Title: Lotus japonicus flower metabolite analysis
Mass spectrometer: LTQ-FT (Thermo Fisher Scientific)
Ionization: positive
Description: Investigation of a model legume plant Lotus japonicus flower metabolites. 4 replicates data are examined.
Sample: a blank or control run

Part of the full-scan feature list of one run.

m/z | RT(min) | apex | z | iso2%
280.248 | 14.29 | 7.0e3 | - | -
392.288 | 14.29 | 4.5e3 | - | -
249.206 | 14.30 | 4.0e4 | - | -
207.159 | 14.37 | 7.7e3 | - | -
324.207 | 14.37 | 4.0e3 | - | -
249.206 | 14.38 | 3.6e4 | - | -
306.264 | 14.42 | 3.0e3 | - | -
229.141 | 14.42 | 2.4e3 | - | -
252.217 | 14.43 | 3.6e4 | - | -
250.209 | 14.45 | 7.2e3 | - | -
224.186 | 14.48 | 1.5e4 | - | -
249.206 | 14.53 | 3.8e4 | - | -
240.180 | 14.53 | 6.5e3 | - | -
392.287 | 14.54 | 5.8e3 | - | -
322.295 | 14.58 | 1.1e4 | - | -
240.180 | 14.58 | 9.1e3 | - | -
249.206 | 14.59 | 3.8e4 | - | -
378.358 | 14.61 | 4.4e3 | - | -
267.236 | 14.62 | 1.5e4 | - | -
207.159 | 14.62 | 9.0e3 | - | -
437.345 | 14.64 | 6.1e3 | - | -
280.248 | 14.64 | 5.4e3 | - | -
294.260 | 14.66 | 1.3e4 | - | -
253.220 | 14.66 | 4.6e3 | - | -
240.181 | 14.69 | 2.4e4 | - | -
249.206 | 14.70 | 3.7e4 | - | -
252.217 | 14.70 | 3.1e4 | - | -
295.267 | 14.72 | 5.9e4 | - | -
241.186 | 14.72 | 5.2e4 | - | -
272.191 | 14.72 | 3.3e3 | - | -
212.149 | 14.75 | 7.4e3 | - | -
306.264 | 14.75 | 5.3e3 | - | -
240.180 | 14.77 | 6.2e4 | - | -
253.220 | 14.78 | 4.0e3 | - | -
217.105 | 14.80 | 1.0e4 | - | -
249.206 | 14.81 | 3.8e4 | 1 | -
295.267 | 14.81 | 2.6e4 | - | -
212.149 | 14.81 | 1.7e4 | - | -
207.159 | 14.81 | 9.8e3 | - | -
207.159 | 14.88 | 9.1e3 | - | -
224.186 | 14.96 | 1.2e4 | - | -
207.159 | 14.96 | 9.0e3 | - | -
212.149 | 14.97 | 5.9e4 | - | -
224.185 | 15.02 | 1.2e4 | - | -
252.216 | 15.03 | 5.6e4 | - | -
249.206 | 15.05 | 3.6e4 | - | -
249.206 | 15.11 | 3.2e4 | - | -
224.186 | 15.11 | 1.3e4 | - | -
252.217 | 15.13 | 2.0e4 | - | -
241.184 | 15.17 | 1.4e4 | - | -
249.206 | 15.22 | 3.4e4 | - | -
224.186 | 15.22 | 1.6e4 | - | -
252.217 | 15.25 | 3.2e4 | - | -
271.188 | 15.28 | 1.7e4 | - | -
224.186 | 15.30 | 1.4e4 | - | -
253.220 | 15.31 | 2.9e4 | - | -
267.236 | 15.32 | 1.5e4 | - | -
280.248 | 15.32 | 3.9e3 | - | -
252.217 | 15.33 | 3.1e4 | - | -
436.342 | 15.35 | 1.1e4 | - | -
207.159 | 15.35 | 8.6e3 | - | -
322.295 | 15.35 | 7.3e3 | - | -
392.287 | 15.35 | 4.3e3 | - | -
250.210 | 15.36 | 5.4e3 | - | -
217.105 | 15.39 | 2.0e4 | - | -
207.159 | 15.43 | 9.3e3 | - | -
249.206 | 15.44 | 4.1e4 | - | -
460.292 | 15.47 | 7.5e3 | - | -
224.186 | 15.52 | 1.7e4 | - | -
207.159 | 15.53 | 1.0e4 | - | -
240.108 | 15.57 | 1.2e4 | - | -
249.206 | 15.60 | 3.8e4 | - | -
217.105 | 15.60 | 2.0e4 | - | -
267.236 | 15.60 | 1.0e4 | - | -
212.149 | 15.63 | 3.4e4 | - | -
224.186 | 15.64 | 1.4e4 | - | -
250.208 | 15.72 | 4.1e4 | - | -
240.108 | 15.74 | 3.9e4 | - | -
224.186 | 15.76 | 1.6e4 | - | -
212.149 | 15.77 | 1.9e4 | - | -
267.236 | 15.77 | 1.6e4 | - | -
245.063 | 15.82 | 1.1e4 | - | -
207.159 | 15.82 | 7.3e3 | - | -
217.105 | 15.87 | 1.1e4 | - | -
250.209 | 15.87 | 6.4e3 | - | -
224.186 | 15.93 | 1.3e4 | - | -
217.105 | 15.94 | 8.7e3 | - | -
253.220 | 15.96 | 2.2e4 | - | -
252.217 | 16.01 | 3.0e4 | - | -
294.260 | 16.02 | 1.1e4 | - | -
306.264 | 16.04 | 2.7e3 | - | -
224.186 | 16.05 | 1.4e4 | - | -
241.184 | 16.05 | 8.5e3 | - | -
207.159 | 16.07 | 1.0e4 | - | -
250.209 | 16.07 | 6.4e3 | - | -
240.181 | 16.13 | 7.3e4 | 1 | -
212.149 | 16.15 | 1.2e4 | - | -
253.220 | 16.15 | 5.1e3 | - | -
295.267 | 16.18 | 2.4e4 | - | -
249.206 | 16.20 | 3.9e4 | - | -
436.342 | 16.20 | 9.0e3 | - | -
240.108 | 16.23 | 3.4e4 | - | -
245.063 | 16.23 | 9.5e3 | - | -
224.186 | 16.24 | 1.4e4 | - | -
217.105 | 16.24 | 5.5e3 | - | -
294.260 | 16.26 | 1.1e4 | - | -
392.287 | 16.26 | 4.5e3 | - | -
280.248 | 16.26 | 4.4e3 | - | -
249.206 | 16.28 | 3.8e4 | - | -
268.139 | 16.28 | 7.2e3 | - | -
250.209 | 16.31 | 3.6e4 | - | -
252.217 | 16.31 | 3.2e4 | - | -
240.108 | 16.34 | 2.8e4 | - | -
212.149 | 16.36 | 8.4e3 | - | -
240.181 | 16.37 | 5.7e4 | - | -
224.186 | 16.37 | 1.4e4 | - | -
284.206 | 16.40 | 3.5e4 | - | -
252.217 | 16.40 | 3.0e4 | - | -
207.159 | 16.43 | 7.6e3 | - | -
245.063 | 16.45 | 5.4e4 | - | -
294.260 | 16.45 | 9.9e3 | - | -
322.295 | 16.45 | 8.9e3 | - | -
249.206 | 16.46 | 3.8e4 | - | -
212.149 | 16.48 | 9.7e3 | - | -
249.206 | 16.54 | 3.8e4 | - | -
224.186 | 16.54 | 1.0e4 | - | -
284.203 | 16.65 | 5.0e4 | - | -
635.247 | 16.65 | 2.9e4 | - | -
240.152 | 16.65 | 1.6e4 | - | -
261.131 | 16.66 | 7.2e4 | - | -
603.383 | 16.70 | 1.6e4 | - | -
284.203 | 16.75 | 4.4e4 | - | -
252.217 | 16.77 | 6.4e4 | - | -
249.206 | 16.77 | 4.2e4 | - | -
256.173 | 16.77 | 2.0e4 | - | -
240.181 | 16.78 | 1.8e4 | - | -
261.131 | 16.80 | 3.9e4 | - | -
267.236 | 16.82 | 9.5e3 | - | -
224.186 | 16.83 | 1.5e4 | - | -
271.188 | 16.83 | 1.3e4 | - | -
295.267 | 16.86 | 2.0e4 | - | -
261.131 | 16.91 | 6.3e4 | - | -
635.247 | 16.97 | 3.1e4 | - | -
249.206 | 16.98 | 3.9e4 | - | -
286.212 | 17.07 | 4.8e4 | - | -
295.267 | 17.07 | 2.9e4 | - | -
249.206 | 17.12 | 4.2e4 | - | -
252.217 | 17.12 | 2.1e4 | - | -
267.236 | 17.15 | 1.1e4 | - | -
207.159 | 17.18 | 8.6e3 | - | -
239.149 | 17.20 | 4.2e4 | - | -
252.217 | 17.20 | 1.7e4 | - | -
257.179 | 17.23 | 1.1e4 | - | -
224.185 | 17.29 | 1.7e4 | - | -
635.248 | 17.29 | 6.3e3 | - | -
249.206 | 17.31 | 4.1e4 | - | -
252.217 | 17.31 | 2.8e4 | - | -
212.149 | 17.32 | 6.3e3 | - | -
207.159 | 17.35 | 9.9e3 | - | -
322.295 | 17.40 | 5.7e3 | - | -
252.217 | 17.46 | 2.6e4 | - | -
224.186 | 17.46 | 1.8e4 | - | -
207.159 | 17.46 | 7.7e3 | - | -
294.260 | 17.48 | 9.5e3 | - | -
250.209 | 17.49 | 7.7e3 | - | -
436.342 | 17.51 | 8.9e3 | - | -
240.181 | 17.51 | 2.4e4 | - | -
212.149 | 17.51 | 7.5e3 | - | -
240.108 | 17.53 | 5.7e3 | - | -
239.149 | 17.56 | 2.8e4 | - | -
252.217 | 17.56 | 2.7e4 | - | -
267.236 | 17.56 | 1.5e4 | - | -
240.180 | 17.57 | 2.8e4 | - | -
207.159 | 17.57 | 7.1e3 | - | -
312.165 | 17.59 | 1.9e4 | - | -
207.159 | 17.62 | 8.4e3 | - | -
212.149 | 17.62 | 5.2e3 | - | -
249.206 | 17.65 | 5.0e4 | - | -
224.186 | 17.65 | 1.9e4 | - | -
322.295 | 17.65 | 6.4e3 | - | -
391.284 | 17.68 | 1.6e4 | - | -
267.236 | 17.68 | 1.4e4 | - | -
249.206 | 17.73 | 3.7e4 | - | -
252.217 | 17.73 | 2.9e4 | - | -
256.175 | 17.74 | 5.4e4 | - | -
295.267 | 17.74 | 2.1e4 | - | -
240.181 | 17.78 | 2.0e4 | - | -
252.217 | 17.78 | 2.0e4 | - | -
224.186 | 17.78 | 1.5e4 | - | -
239.149 | 17.85 | 1.8e4 | - | -
300.198 | 17.87 | 5.0e4 | - | -
249.206 | 17.87 | 4.2e4 | - | -
328.229 | 17.87 | 4.2e4 | - | -
252.217 | 17.87 | 2.0e4 | - | -
284.134 | 17.88 | 2.5e4 | - | -
305.153 | 17.88 | 1.1e4 | - | -
256.175 | 17.90 | 4.5e4 | - | -
283.172 | 17.90 | 1.1e4 | - | -
249.206 | 17.93 | 4.2e4 | - | -
302.206 | 17.93 | 1.3e4 | - | -
239.149 | 17.96 | 1.8e4 | - | -
330.238 | 17.96 | 1.5e4 | - | -
224.186 | 17.96 | 1.2e4 | - | -
252.217 | 17.99 | 1.7e4 | - | -
295.267 | 18.02 | 1.4e4 | - | -
261.131 | 18.02 | 1.0e4 | - | -
249.206 | 18.07 | 4.3e4 | - | -
328.229 | 18.08 | 4.8e4 | - | -
224.185 | 18.08 | 1.4e4 | - | -
283.172 | 18.11 | 1.3e4 | - | -
284.134 | 18.14 | 9.3e3 | - | -
249.206 | 18.19 | 4.7e4 | - | -
330.237 | 18.20 | 3.8e4 | - | -
252.217 | 18.20 | 3.4e4 | - | -
266.232 | 18.23 | 7.0e4 | - | -
240.180 | 18.25 | 1.6e4 | - | -
249.206 | 18.26 | 4.2e4 | - | -
256.175 | 18.30 | 3.7e4 | - | -
240.180 | 18.30 | 1.4e4 | - | -
302.206 | 18.34 | 3.6e4 | - | -
224.186 | 18.34 | 1.8e4 | - | -
284.134 | 18.34 | 5.8e3 | - | -
330.236 | 18.35 | 3.0e4 | - | -
267.236 | 18.36 | 1.4e4 | - | -
305.157 | 18.37 | 5.2e4 | 1 | -
271.188 | 18.37 | 1.9e4 | - | -
285.210 | 18.39 | 1.5e4 | - | -
252.217 | 18.43 | 2.5e4 | - | -
328.229 | 18.43 | 2.0e4 | - | -
239.149 | 18.45 | 1.8e4 | - | -
267.236 | 18.45 | 1.5e4 | - | -
224.186 | 18.51 | 1.7e4 | - | -
257.179 | 18.53 | 6.9e3 | - | -
322.295 | 18.54 | 5.2e3 | - | -
256.175 | 18.56 | 3.7e4 | - | -
207.159 | 18.57 | 8.4e3 | - | -
239.149 | 18.59 | 1.2e4 | - | -
391.284 | 18.64 | 1.6e4 | - | -
252.217 | 18.67 | 3.0e4 | - | -
239.149 | 18.68 | 1.8e4 | - | -
322.295 | 18.68 | 5.2e3 | - | -
256.175 | 18.70 | 3.8e4 | - | -
284.203 | 18.70 | 8.5e3 | - | -
250.209 | 18.71 | 4.2e4 | - | -
252.217 | 18.73 | 2.5e4 | - | -
256.175 | 18.75 | 3.9e4 | - | -
240.180 | 18.75 | 2.6e4 | - | -
250.209 | 18.78 | 7.7e3 | - | -
252.217 | 18.81 | 2.5e4 | - | -
224.186 | 18.81 | 2.0e4 | - | -
207.159 | 18.84 | 1.1e4 | - | -
356.191 | 18.85 | 4.3e4 | - | -
344.223 | 18.85 | 4.3e4 | - | -
249.206 | 18.90 | 4.8e4 | - | -
350.188 | 18.91 | 3.7e4 | - | -
344.223 | 18.93 | 6.0e4 | - | -
239.149 | 18.93 | 1.3e4 | - | -
372.254 | 18.95 | 2.8e4 | - | -
285.208 | 18.99 | 3.7e4 | - | -
267.236 | 19.01 | 1.5e4 | - | -
207.159 | 19.02 | 8.0e3 | - | -
239.147 | 19.04 | 7.0e4 | - | -
249.206 | 19.05 | 5.1e4 | - | -
240.181 | 19.05 | 1.8e4 | - | -
239.149 | 19.07 | 1.0e4 | - | -
345.226 | 19.11 | 1.6e4 | - | -
224.186 | 19.16 | 1.3e4 | - | -
365.157 | 19.16 | 1.1e4 | - | -
356.191 | 19.19 | 2.7e4 | - | -
301.205 | 19.20 | 6.6e4 | - | -
224.186 | 19.27 | 1.2e4 | - | -
239.149 | 19.28 | 6.3e4 | - | -
350.187 | 19.28 | 9.8e3 | - | -
252.217 | 19.30 | 2.2e4 | - | -
294.260 | 19.33 | 8.9e3 | - | -
329.237 | 19.34 | 4.3e4 | - | -
239.149 | 19.34 | 1.3e4 | - | -
240.181 | 19.36 | 1.9e4 | - | -
250.209 | 19.36 | 5.0e3 | - | -
207.159 | 19.38 | 1.0e4 | - | -
261.131 | 19.38 | 8.6e3 | - | -
295.267 | 19.40 | 5.2e4 | - | -
256.175 | 19.41 | 3.2e4 | - | -
224.186 | 19.41 | 1.7e4 | - | -
266.229 | 19.45 | 9.9e3 | - | -
300.198 | 19.45 | 6.7e3 | - | -
349.183 | 19.47 | 2.4e4 | - | -
283.175 | 19.47 | 1.5e4 | - | -
261.131 | 19.48 | 1.0e4 | - | -
207.159 | 19.50 | 9.1e3 | - | -
250.209 | 19.51 | 3.4e4 | - | -
224.186 | 19.52 | 1.8e4 | - | -
285.209 | 19.56 | 4.2e4 | - | -
356.192 | 19.56 | 6.1e3 | - | -
256.175 | 19.66 | 3.6e4 | - | -
212.149 | 19.66 | 4.5e3 | - | -
252.217 | 19.67 | 2.8e4 | - | -
261.131 | 19.67 | 1.0e4 | - | -
301.205 | 19.69 | 1.4e4 | - | -
283.175 | 19.73 | 1.3e4 | - | -
249.206 | 19.75 | 5.0e4 | - | -
207.159 | 19.75 | 8.8e3 | - | -
436.342 | 19.75 | 7.3e3 | - | -
252.217 | 19.76 | 2.8e4 | - | -
212.149 | 19.76 | 6.2e3 | - | -
261.131 | 19.78 | 9.6e3 | - | -
240.180 | 19.81 | 2.3e4 | - | -
224.186 | 19.81 | 1.6e4 | - | -
250.209 | 19.83 | 1.1e4 | - | -
390.259 | 19.85 | 3.0e4 | - | -
388.248 | 19.87 | 3.1e4 | - | -
285.210 | 19.89 | 1.2e4 | - | -
240.181 | 19.90 | 1.9e4 | - | -
256.175 | 19.92 | 3.1e4 | - | -
261.131 | 19.93 | 9.8e3 | - | -
224.186 | 19.98 | 1.6e4 | - | -
400.218 | 19.98 | 8.5e3 | - | -
328.160 | 20.00 | 9.6e3 | - | -
256.175 | 20.01 | 3.0e4 | - | -
224.186 | 20.07 | 1.9e4 | - | -
285.210 | 20.09 | 6.2e4 | - | -
249.206 | 20.10 | 4.6e4 | - | -
267.236 | 20.10 | 1.7e4 | - | -
207.159 | 20.10 | 1.2e4 | - | -
240.180 | 20.12 | 2.0e4 | - | -
283.175 | 20.13 | 6.3e4 | - | -
239.149 | 20.13 | 1.0e4 | - | -
373.191 | 20.16 | 6.0e4 | - | -
377.142 | 20.18 | 1.2e4 | - | -
400.218 | 20.20 | 2.2e4 | - | -
252.217 | 20.21 | 2.6e4 | - | -
300.198 | 20.24 | 7.4e3 | - | -
416.277 | 20.26 | 6.9e4 | - | -
224.186 | 20.27 | 1.5e4 | - | -
239.149 | 20.30 | 1.1e4 | - | -
285.211 | 20.33 | 5.0e4 | - | -
256.175 | 20.34 | 3.8e4 | - | -
300.202 | 20.35 | 6.7e4 | - | -
249.206 | 20.35 | 4.8e4 | - | -
250.209 | 20.38 | 7.8e3 | - | -
224.186 | 20.41 | 1.5e4 | - | -
436.342 | 20.41 | 4.3e3 | - | -
266.229 | 20.44 | 7.2e3 | - | -
240.180 | 20.48 | 2.3e4 | - | -
207.159 | 20.48 | 9.4e3 | - | -
373.263 | 20.49 | 3.2e4 | - | -
256.175 | 20.49 | 2.6e4 | - | -
271.188 | 20.49 | 2.3e4 | - | -
328.228 | 20.49 | 6.3e3 | - | -
349.183 | 20.50 | 2.3e4 | - | -
249.206 | 20.51 | 5.0e4 | - | -
252.217 | 20.54 | 3.1e4 | - | -
240.180 | 20.54 | 2.2e4 | - | -
301.206 | 20.57 | 5.3e4 | - | -
391.284 | 20.57 | 1.7e4 | - | -
300.202 | 20.60 | 7.1e4 | - | -
240.181 | 20.60 | 2.8e4 | - | -
349.183 | 20.65 | 9.1e3 | - | -
253.220 | 20.65 | 6.4e3 | - | -
285.212 | 20.66 | 4.6e4 | - | -
432.273 | 20.68 | 2.8e4 | - | -
294.260 | 20.68 | 8.5e3 | - | -
389.257 | 20.72 | 2.9e4 | - | -
437.236 | 20.72 | 4.7e4 | 1 | -
415.254 | 20.72 | 4.1e4 | - | -
327.201 | 20.72 | 1.3e4 | - | -
249.206 | 20.74 | 4.9e4 | - | -
460.304 | 20.76 | 8.7e3 | - | -
212.149 | 20.79 | 5.0e3 | - | -
250.209 | 20.80 | 9.4e3 | - | -
266.229 | 20.82 | 8.6e3 | - | -
371.228 | 20.82 | 5.9e3 | - | -
285.210 | 20.83 | 1.2e4 | - | -
256.175 | 20.85 | 2.9e4 | - | -
344.223 | 20.85 | 4.8e3 | - | -
224.186 | 20.90 | 1.6e4 | - | -
207.159 | 20.96 | 1.0e4 | - | -
239.151 | 20.97 | 6.3e4 | - | -
249.206 | 20.99 | 4.6e4 | - | -
436.342 | 20.99 | 4.8e3 | - | -
349.183 | 21.00 | 1.2e4 | - | -
417.217 | 21.02 | 4.7e4 | - | -
444.244 | 21.04 | 2.3e4 | - | -
322.295 | 21.04 | 5.6e3 | - | -
371.227 | 21.05 | 1.0e4 | - | -
249.206 | 21.05 | 4.5e4 | - | -
421.168 | 21.05 | 8.1e3 | - | -
240.180 | 21.07 | 2.2e4 | - | -
433.283 | 21.08 | 1.0e4 | - | -
207.159 | 21.11 | 1.0e4 | - | -
224.186 | 21.13 | 1.8e4 | - | -
300.198 | 21.13 | 5.0e3 | - | -
283.175 | 21.16 | 1.4e4 | - | -
344.223 | 21.18 | 3.3e3 | - | -
283.175 | 21.21 | 1.3e4 | - | -
207.159 | 21.22 | 8.4e3 | - | -
349.183 | 21.22 | 6.3e3 | - | -
373.262 | 21.25 | 2.9e4 | - | -
284.207 | 21.25 | 7.3e4 | - | -
444.245 | 21.27 | 9.5e3 | - | -
